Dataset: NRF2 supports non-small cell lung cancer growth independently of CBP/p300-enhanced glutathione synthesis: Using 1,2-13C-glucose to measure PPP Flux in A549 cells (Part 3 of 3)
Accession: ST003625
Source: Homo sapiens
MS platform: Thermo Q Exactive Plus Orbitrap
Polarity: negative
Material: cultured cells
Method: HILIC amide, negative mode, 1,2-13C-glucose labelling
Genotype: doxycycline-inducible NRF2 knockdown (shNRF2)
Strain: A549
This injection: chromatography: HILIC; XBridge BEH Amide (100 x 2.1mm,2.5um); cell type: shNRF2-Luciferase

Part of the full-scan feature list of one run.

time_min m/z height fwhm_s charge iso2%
4.43 95.980 5.1e5 20 - -
4.43 166.043 4.7e5 6 - -
4.43 172.957 4.2e5 3 - -
4.43 144.024 4.1e5 3 - -
4.43 111.019 4.4e5 4 - -
4.43 114.935 4.3e5 4 - -
4.44 288.008 3.4e5 1 - -
4.44 179.037 6.8e5 4 - -
4.44 171.027 5.0e5 7 - -
4.45 141.027 1.1e6 18 - -
4.45 386.993 7.4e5 3 - -
4.45 246.042 5.6e5 3 - -
4.45 101.023 4.8e5 2 - -
4.45 305.195 1.2e6 4 - -
4.45 387.005 1.1e6 4 - -
4.45 387.273 9.4e5 5 - -
4.45 551.453 3.5e5 3 - -
4.45 552.013 3.3e5 3 - -
4.46 469.357 6.0e5 6 - -
4.46 179.055 5.6e5 10 - -
4.46 68.781 5.0e5 3 - -
4.46 94.979 3.4e5 2 - -
4.47 637.080 3.8e6 3 1 -
4.47 141.023 2.5e6 26 - -
4.47 128.034 1.0e6 1 - -
4.47 167.043 7.5e5 2 - -
4.47 168.988 6.8e5 8 - -
4.47 495.056 6.7e5 2 - -
4.47 198.088 3.9e5 2 - -
4.47 380.105 3.7e6 2 1 -
4.47 462.109 3.2e6 2 1 -
4.47 719.084 2.3e6 2 1 -
4.47 313.113 2.1e6 2 - -
4.47 544.112 1.8e6 2 - -
4.47 459.059 1.7e6 2 - -
4.47 284.086 9.7e5 2 - -
4.47 801.086 8.9e5 2 - -
4.47 626.114 8.7e5 2 - -
4.47 395.116 8.6e5 1 - -
4.47 366.089 4.4e5 2 - -
4.47 249.047 1.0e6 2 - -
4.47 708.118 5.6e5 2 - -
4.47 196.994 3.7e5 2 - -
4.48 360.029 2.9e6 2 - -
4.48 442.032 2.0e6 2 1 27
4.48 524.035 1.7e6 2 - -
4.48 413.053 1.5e6 2 - -
4.48 141.025 1.5e6 15 - -
4.48 331.050 1.2e6 2 - -
4.48 606.039 1.0e6 2 - -
4.48 294.982 4.0e5 5 - -
4.48 278.026 4.5e6 2 1 18
4.48 256.044 1.4e6 2 - -
4.48 196.022 1.3e6 2 - -
4.48 304.851 1.1e6 5 - -
4.48 82.002 7.2e5 2 - -
4.48 264.010 4.5e5 2 - -
4.48 141.965 3.3e5 8 - -
4.49 239.077 5.6e5 6 - -
4.49 362.036 5.3e5 2 - -
4.49 656.996 4.9e5 3 - -
4.49 468.701 6.4e5 6 - -
4.49 198.074 4.9e5 2 - -
4.50 272.087 1.3e6 2 - -
4.50 223.008 9.8e5 26 - -
4.50 386.780 8.6e5 6 - -
4.50 248.980 5.0e5 3 - -
4.50 288.008 4.6e5 2 - -
4.50 140.998 8.2e5 4 - -
4.50 222.912 6.9e5 7 - -
4.50 179.037 5.7e5 8 - -
4.50 118.968 4.1e5 6 - -
4.51 387.046 8.9e5 3 - -
4.51 336.029 1.3e6 2 - -
4.51 351.048 1.1e6 3 - -
4.51 197.057 5.1e5 4 - -
4.51 231.060 3.5e6 2 - -
4.51 172.022 3.1e6 3 - -
4.51 254.026 9.0e5 2 - -
4.51 582.038 6.6e5 2 - -
4.51 516.057 4.9e5 2 - -
4.52 258.071 3.4e6 2 1 -
4.52 235.031 4.3e5 2 - -
4.52 645.046 4.3e5 2 - -
4.53 114.018 1.4e6 3 - -
4.53 363.040 1.2e6 3 - -
4.53 296.056 8.4e5 2 - -
4.53 95.024 3.8e5 3 - -
4.53 705.069 2.0e6 2 1 -
4.53 317.035 1.2e6 3 - -
4.53 787.071 9.3e5 3 - -
4.53 691.052 5.6e5 2 - -
4.53 422.077 4.8e5 2 - -
4.53 181.009 4.7e5 5 - -
4.53 144.024 3.9e5 8 - -
4.53 656.996 3.6e5 2 - -
4.54 623.065 3.3e6 3 - -
4.54 199.033 3.2e6 3 - -
4.54 285.082 1.8e6 2 - -
4.54 445.043 1.5e6 2 - -
